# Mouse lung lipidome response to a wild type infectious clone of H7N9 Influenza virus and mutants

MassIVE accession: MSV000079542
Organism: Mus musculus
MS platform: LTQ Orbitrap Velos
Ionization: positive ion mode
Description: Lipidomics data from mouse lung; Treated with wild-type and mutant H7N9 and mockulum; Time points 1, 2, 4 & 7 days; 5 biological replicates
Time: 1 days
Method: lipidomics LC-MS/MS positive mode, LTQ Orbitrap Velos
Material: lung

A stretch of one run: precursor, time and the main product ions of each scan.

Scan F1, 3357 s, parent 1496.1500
"m/z","RA"
"734.622","527"
"735.616","878"
"736.594","457"
"748.687","77"
"749.647","134"
"750.594","64"
"760.603","536"
"761.624","999"
"762.607","574"
"774.721","70"
"775.655","125"
"776.602","82"
"918.673","57"
"1437.175","95"

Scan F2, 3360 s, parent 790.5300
"m/z","RA"
"120.967","155"
"164.009","412"
"184.074","364"
"185.077","36"
"186.078","36"
"341.306","59"
"443.255","24"
"463.223","35"
"605.551","40"
"627.536","200"
"649.518","999"
"667.528","33"
"747.496","257"
"790.537","88"

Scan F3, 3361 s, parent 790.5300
"m/z","RA"
"184.019","75"
"605.591","213"
"649.540","999"
"650.390","31"
"667.549","65"
"731.537","36"
"747.509","978"
"748.604","21"

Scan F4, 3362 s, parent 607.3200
"m/z","RA"
"223.052","25"
"224.056","26"
"279.115","162"
"280.118","221"
"281.121","109"
"297.125","30"
"298.129","43"
"299.131","31"
"335.177","22"
"336.180","37"
"494.195","22"
"495.197","51"
"551.260","52"
"607.322","999"

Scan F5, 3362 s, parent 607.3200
"m/z","RA"
"241.047","249"
"272.203","273"
"279.120","635"
"280.094","690"
"281.077","234"
"297.092","259"
"298.107","272"
"335.176","356"
"336.187","677"
"337.157","465"
"494.213","490"
"495.202","360"
"550.308","617"
"551.302","999"

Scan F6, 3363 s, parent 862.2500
"m/z","RA"
"184.023","999"
"185.031","67"
"267.035","42"
"341.035","94"
"355.116","99"
"371.122","239"
"429.156","140"
"445.136","261"
"519.225","63"
"655.744","56"
"677.554","87"
"802.741","50"
"843.707","57"
"844.690","73"

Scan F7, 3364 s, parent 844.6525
"m/z","RA"
"183.955","247"
"588.441","46"
"658.622","32"
"659.698","645"
"661.635","37"
"703.586","999"
"704.476","41"
"783.688","35"
"784.736","39"
"785.641","129"
"786.669","324"
"801.745","40"
"826.687","235"
"827.836","49"

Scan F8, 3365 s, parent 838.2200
"m/z","RA"
"183.997","999"
"185.018","189"
"342.976","116"
"357.061","184"
"371.115","144"
"372.028","130"
"373.059","283"
"431.057","167"
"446.200","143"
"447.083","297"
"448.099","136"
"449.092","164"
"652.584","365"
"653.569","647"

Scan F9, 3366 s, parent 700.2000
"m/z","RA"
"207.043","60"
"237.062","999"
"237.803","22"
"311.109","168"
"337.308","72"
"355.081","60"
"364.276","259"
"385.143","65"
"388.321","25"
"429.165","33"
"682.546","61"
"683.300","25"

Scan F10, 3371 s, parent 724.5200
"m/z","RA"
"266.294","20"
"361.313","322"
"364.262","999"
"364.893","73"
"600.556","72"
"706.569","171"

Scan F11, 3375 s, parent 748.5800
"m/z","RA"
"184.005","999"
"266.267","21"
"364.227","699"
"364.839","35"
"385.281","300"
"605.524","27"
"607.578","90"
"649.570","33"
"650.574","68"
"705.538","115"
"730.545","122"

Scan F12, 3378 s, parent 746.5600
"m/z","RA"
"184.029","234"
"184.957","22"
"577.582","46"
"603.616","84"
"604.653","126"
"605.594","999"
"606.606","22"
"703.510","87"
"728.665","23"

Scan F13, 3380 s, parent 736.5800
"m/z","RA"
"125.000","36"
"184.074","999"
"185.077","251"
"186.078","106"

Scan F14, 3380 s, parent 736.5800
"m/z","RA"
"184.023","999"
"185.001","327"
"186.013","141"

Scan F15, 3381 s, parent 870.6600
"m/z","RA"
"184.055","302"
"305.847","84"
"614.461","132"
"629.528","88"
"685.691","999"
"729.686","453"
"772.785","115"
"788.670","149"
"810.634","202"
"811.707","441"
"812.655","499"
"832.694","117"
"852.723","414"
"853.806","83"

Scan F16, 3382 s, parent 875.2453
"m/z","RA"
"184.045","779"
"184.922","132"
"292.122","345"
"689.654","247"
"690.801","411"
"691.682","172"
"692.645","144"
"812.034","136"
"814.695","393"
"815.616","999"
"816.683","407"
"856.708","568"
"857.758","593"
"858.725","128"

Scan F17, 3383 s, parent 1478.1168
"m/z","RA"
"717.888","61"
"718.609","587"
"734.585","709"
"743.739","61"
"744.631","999"
"748.726","251"
"760.691","548"
"772.650","61"
"774.752","262"
"869.372","78"
"917.742","112"
"1337.270","64"
"1419.261","100"
"1459.987","85"

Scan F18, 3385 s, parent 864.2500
"m/z","RA"
"184.005","651"
"184.962","92"
"355.081","230"
"356.939","96"
"370.998","156"
"429.274","110"
"445.145","205"
"447.155","191"
"503.167","109"
"679.684","146"
"782.714","999"
"804.577","161"
"814.678","87"
"846.708","118"

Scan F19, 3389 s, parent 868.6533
"m/z","RA"
"345.099","61"
"532.345","46"
"584.289","63"
"629.920","45"
"683.612","999"
"684.273","69"
"685.578","103"
"726.099","53"
"727.052","50"
"783.747","206"
"809.065","139"
"809.729","91"
"810.704","983"
"850.738","353"

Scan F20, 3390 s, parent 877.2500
"m/z","RA"
"300.012","445"
"478.416","999"
"479.491","216"
"504.444","646"
"505.404","264"
"534.423","270"
"560.388","440"
"577.688","234"
"813.793","299"
"816.589","818"
"817.662","829"
"841.692","218"
"858.822","750"
"859.729","597"

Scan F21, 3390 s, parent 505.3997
"m/z","RA"
"111.132","491"
"123.116","512"
"144.143","448"
"149.044","631"
"163.016","695"
"184.073","641"
"195.954","449"
"209.225","381"
"295.924","442"
"446.273","627"
"447.287","999"
"458.534","504"

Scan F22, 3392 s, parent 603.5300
"m/z","RA"
"135.053","137"
"137.055","146"
"163.116","146"
"175.106","133"
"245.223","213"
"247.300","139"
"263.228","916"
"265.217","745"
"267.239","445"
"319.262","999"
"321.353","158"
"529.545","438"
"547.609","167"
"585.465","333"

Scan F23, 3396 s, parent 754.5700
"m/z","RA"
"266.300","31"
"364.278","778"
"365.277","999"
"366.237","473"
"389.317","235"
"390.301","459"
"391.282","380"
"571.473","55"
"574.659","34"
"613.601","243"
"694.554","49"
"695.519","334"
"735.761","53"
"736.613","429"

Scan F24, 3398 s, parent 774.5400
"m/z","RA"
"120.966","297"
"145.998","80"
"164.008","628"
"184.073","854"
"279.269","151"
"385.274","148"
"386.244","62"
"491.254","217"
"611.541","147"
"633.523","455"
"650.520","78"
"651.532","61"
"731.499","999"
"774.540","220"

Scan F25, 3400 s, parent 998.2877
"m/z","RA"
"370.132","732"
"371.161","864"
"372.232","199"
"429.187","867"
"445.248","183"
"503.181","175"
"600.234","228"
"651.419","338"
"673.524","203"
"935.519","250"
"938.590","404"
"963.337","716"
"979.920","999"
"980.876","533"

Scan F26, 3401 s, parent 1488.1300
"m/z","RA"
"603.526","145"
"678.111","303"
"695.737","179"
"742.845","122"
"754.648","311"
"756.662","999"
"770.688","151"
"776.665","184"
"810.707","193"
"812.505","126"
"885.685","127"
"1429.048","130"
"1450.584","159"
"1470.352","202"

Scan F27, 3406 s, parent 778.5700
"m/z","RA"
"184.057","27"
"385.310","184"
"386.304","348"
"387.319","237"
"389.371","314"
"390.300","830"
"391.312","44"
"392.341","716"
"393.310","999"
"394.285","475"
"637.544","162"
"734.578","23"
"759.603","80"
"760.614","469"

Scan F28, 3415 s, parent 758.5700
"m/z","RA"
"183.987","999"
"281.129","26"
"294.271","304"
"296.273","31"
"502.442","21"
"574.524","46"
"575.609","41"
"603.557","31"
"617.598","71"
"660.689","22"
"697.589","51"
"698.525","462"
"699.511","351"
"740.656","26"

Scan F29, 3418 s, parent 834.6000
"m/z","RA"
"184.024","506"
"355.073","33"
"371.162","26"
"429.171","23"
"649.581","109"
"650.572","132"
"651.572","104"
"711.558","34"
"747.616","25"
"773.581","75"
"774.605","999"
"775.575","708"
"776.595","246"
"816.621","45"

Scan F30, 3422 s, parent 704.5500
"m/z","RA"
"184.007","95"
"313.323","26"
"314.246","39"
"339.279","171"
"340.274","283"
"341.255","186"
"364.256","644"
"365.242","999"
"366.206","560"
"366.866","33"
"390.251","111"
"391.246","180"
"392.269","138"
"686.543","390"

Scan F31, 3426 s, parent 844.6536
"m/z","RA"
"184.086","140"
"658.890","65"
"659.709","999"
"682.728","126"
"703.720","139"
"721.501","57"
"739.565","55"
"770.802","50"
"784.906","104"
"785.671","171"
"786.774","609"
"801.556","47"
"826.677","323"
"827.765","82"

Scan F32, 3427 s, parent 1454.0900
"m/z","RA"
"577.570","139"
"718.556","267"
"719.640","620"
"720.598","499"
"733.662","154"
"734.572","999"
"735.595","691"
"736.682","137"
"748.679","112"
"756.690","99"
"764.213","95"
"860.521","112"
"918.742","98"
"1395.094","136"

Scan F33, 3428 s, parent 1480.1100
"m/z","RA"
"573.681","341"
"718.744","715"
"719.703","965"
"720.778","756"
"732.765","637"
"734.691","589"
"745.781","382"
"746.756","964"
"756.697","564"
"760.740","887"
"761.779","999"
"762.668","921"
"764.703","521"
"918.620","498"

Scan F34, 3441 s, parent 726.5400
"m/z","RA"
"337.266","22"
"362.318","29"
"363.322","315"
"364.252","999"
"365.246","107"
"366.241","45"
"388.291","60"
"390.292","88"
"585.539","169"
"667.540","26"
"681.409","46"
"682.540","71"
"683.546","325"
"708.599","217"

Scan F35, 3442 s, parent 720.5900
"m/z","RA"
"184.055","999"
"184.992","278"
"186.026","117"
"478.426","22"
"479.385","44"
"480.409","44"
"579.621","23"

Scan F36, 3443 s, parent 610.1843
"m/z","RA"
"149.045","168"
"167.056","37"
"221.085","274"
"225.043","25"
"239.095","138"
"266.999","44"
"281.052","150"
"285.010","310"
"299.062","201"
"344.977","51"
"355.071","999"
"400.986","117"
"415.037","97"
"418.996","68"

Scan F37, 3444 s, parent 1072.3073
"m/z","RA"
"266.959","46"
"281.054","137"
"282.130","62"
"341.073","57"
"355.134","359"
"356.141","129"
"371.238","67"
"372.141","58"
"429.152","194"
"430.095","122"
"503.179","161"
"504.112","156"
"1037.465","221"
"1038.353","999"

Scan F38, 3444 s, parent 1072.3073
"m/z","RA"
"251.024","44"
"266.992","98"
"281.135","228"
"341.086","128"
"355.070","659"
"371.081","154"
"429.186","436"
"445.196","173"
"503.194","398"
"519.194","43"
"577.063","112"
"799.311","55"
"1036.629","357"
"1037.392","999"

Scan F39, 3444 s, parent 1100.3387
"m/z","RA"
"267.029","110"
"281.007","253"
"341.076","177"
"355.033","999"
"371.140","286"
"429.094","459"
"445.192","156"
"503.216","388"
"519.244","39"
"577.126","122"
"651.380","49"
"1035.804","52"
"1037.287","289"
"1082.317","61"

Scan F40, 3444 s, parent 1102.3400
"m/z","RA"
"281.112","330"
"341.068","251"
"355.033","999"
"356.115","587"
"357.105","268"
"371.215","214"
"429.109","688"
"430.044","277"
"445.137","286"
"503.061","410"
"504.201","211"
"505.207","247"
"578.208","238"
"1039.237","728"

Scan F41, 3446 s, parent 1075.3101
"m/z","RA"
"282.055","55"
"355.081","192"
"356.186","117"
"357.168","113"
"372.149","67"
"429.033","74"
"430.097","88"
"431.002","61"
"445.302","65"
"503.193","61"
"504.157","62"
"505.211","89"
"1023.985","64"
"1040.159","999"

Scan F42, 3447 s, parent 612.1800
"m/z","RA"
"149.045","763"
"221.085","617"
"223.081","279"
"239.095","333"
"281.052","313"
"285.010","999"
"286.010","429"
"287.007","809"
"299.062","410"
"301.059","340"
"355.071","492"
"356.071","315"
"357.068","747"
"402.984","346"

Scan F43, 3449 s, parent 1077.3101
"m/z","RA"
"355.163","19"
"356.012","23"
"357.121","48"
"358.107","21"
"430.055","18"
"431.019","30"
"432.134","24"
"504.189","18"
"505.137","16"
"506.199","16"
"1040.770","23"
"1041.695","37"
"1042.296","220"
"1077.296","999"

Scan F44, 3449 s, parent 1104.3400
"m/z","RA"
"281.058","307"
"343.041","442"
"355.061","793"
"356.047","429"
"357.039","814"
"371.108","371"
"429.089","327"
"430.406","365"
"431.330","656"
"432.107","358"
"506.096","316"
"507.197","429"
"1040.676","329"
"1041.324","999"

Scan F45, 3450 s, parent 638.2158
"m/z","RA"
"283.331","163"
"311.347","68"
"355.153","159"
"429.152","46"
"497.373","38"
"519.157","213"
"526.331","34"
"575.552","53"
"578.451","49"
"581.279","999"
"582.297","605"
"619.595","78"
"620.560","126"
"621.503","109"

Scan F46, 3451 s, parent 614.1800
"m/z","RA"
"149.045","308"
"221.085","275"
"223.081","284"
"241.091","155"
"283.049","194"
"285.010","198"
"286.010","150"
"287.007","488"
"301.060","257"
"355.070","211"
"356.072","257"
"357.068","999"
"358.069","520"
"359.066","663"

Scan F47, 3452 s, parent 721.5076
"m/z","RA"
"96.096","35"
"125.000","81"
"157.179","35"
"161.168","41"
"184.073","999"
"185.077","293"
"186.078","294"
"187.083","43"
"201.082","36"
"242.903","34"
"242.988","37"
"439.198","45"
"495.276","84"
"544.786","36"

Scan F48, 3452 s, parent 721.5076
"m/z","RA"
"184.020","829"
"185.064","184"
"185.982","204"
"187.135","107"
"364.321","73"
"481.477","76"
"581.589","118"
"607.652","70"
"659.569","127"
"663.423","999"
"677.568","160"
"679.551","75"
"704.430","123"
"705.596","92"

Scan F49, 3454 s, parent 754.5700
"m/z","RA"
"361.329","155"
"362.307","233"
"363.299","182"
"364.289","83"
"365.285","104"
"366.266","49"
"390.368","60"
"391.408","45"
"392.339","580"
"393.328","961"
"394.323","527"
"613.598","999"
"695.627","44"
"736.646","334"

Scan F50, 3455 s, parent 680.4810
"m/z","RA"
"279.296","114"
"341.379","98"
"342.362","93"
"424.472","76"
"535.535","519"
"539.610","135"
"557.568","533"
"561.708","165"
"583.653","175"
"617.646","85"
"624.531","297"
"635.721","132"
"662.539","759"
"663.518","999"

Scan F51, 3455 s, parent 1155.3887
"m/z","RA"
"445.169","485"
"492.419","547"
"546.419","637"
"693.672","584"
"730.797","849"
"734.567","606"
"752.699","543"
"992.925","459"
"1043.062","455"
"1061.787","704"
"1098.354","444"
"1099.665","837"
"1124.077","427"
"1139.259","999"

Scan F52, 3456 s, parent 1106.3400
"m/z","RA"
"342.139","260"
"355.099","617"
"356.077","398"
"357.209","999"
"358.152","471"
"359.042","287"
"430.126","511"
"431.184","463"
"432.230","285"
"433.211","579"
"507.435","299"
"529.351","257"
"581.100","450"
"1043.265","502"

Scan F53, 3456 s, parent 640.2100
"m/z","RA"
"250.972","247"
"283.330","999"
"289.297","226"
"308.281","272"
"311.339","366"
"327.378","243"
"371.291","266"
"383.334","542"
"559.574","322"
"577.618","413"
"595.984","249"
"622.013","516"
"622.837","546"
"623.467","589"

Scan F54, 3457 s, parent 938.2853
"m/z","RA"
"281.105","133"
"355.119","613"
"429.081","999"
"445.200","207"
"559.391","64"
"651.432","61"
"677.807","61"
"873.357","73"
"888.253","167"
"889.236","342"
"902.062","95"
"903.267","328"
"920.305","182"
"920.998","101"

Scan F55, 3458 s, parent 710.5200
"m/z","RA"
"266.285","72"
"292.300","236"
"440.208","42"
"441.211","39"
"495.267","114"
"496.270","528"
"497.273","639"
"551.327","79"
"552.333","540"
"553.336","999"
"608.395","211"
"609.398","696"
"665.461","172"

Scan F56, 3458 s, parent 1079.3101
"m/z","RA"
"145.847","719"
"148.125","633"
"248.295","720"
"278.226","795"
"286.263","908"
"342.757","745"
"482.804","747"
"495.237","839"
"516.884","608"
"600.000","753"
"630.632","999"
"855.076","908"
"917.795","710"
"960.992","744"

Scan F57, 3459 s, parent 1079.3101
"m/z","RA"
"1043.694","290"
"1044.391","999"

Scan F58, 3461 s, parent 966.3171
"m/z","RA"
"267.023","66"
"281.061","125"
"341.014","173"
"355.062","508"
"371.110","218"
"429.118","999"
"429.763","54"
"445.188","125"
"503.123","90"
"519.300","101"
"577.151","34"
"889.183","251"
"903.356","165"
"948.079","63"

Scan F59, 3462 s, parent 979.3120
"m/z","RA"
"213.080","434"
"368.070","908"
"421.283","335"
"447.511","518"
"608.844","340"
"638.909","553"
"640.097","406"
"679.023","557"
"697.462","380"
"711.926","999"
"735.833","520"
"879.953","501"
"943.964","580"
"960.892","724"

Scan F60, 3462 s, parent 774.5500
"m/z","RA"
"184.047","281"
"390.285","37"
"414.309","72"
"481.273","35"
"633.602","169"
"651.603","80"
"731.552","999"
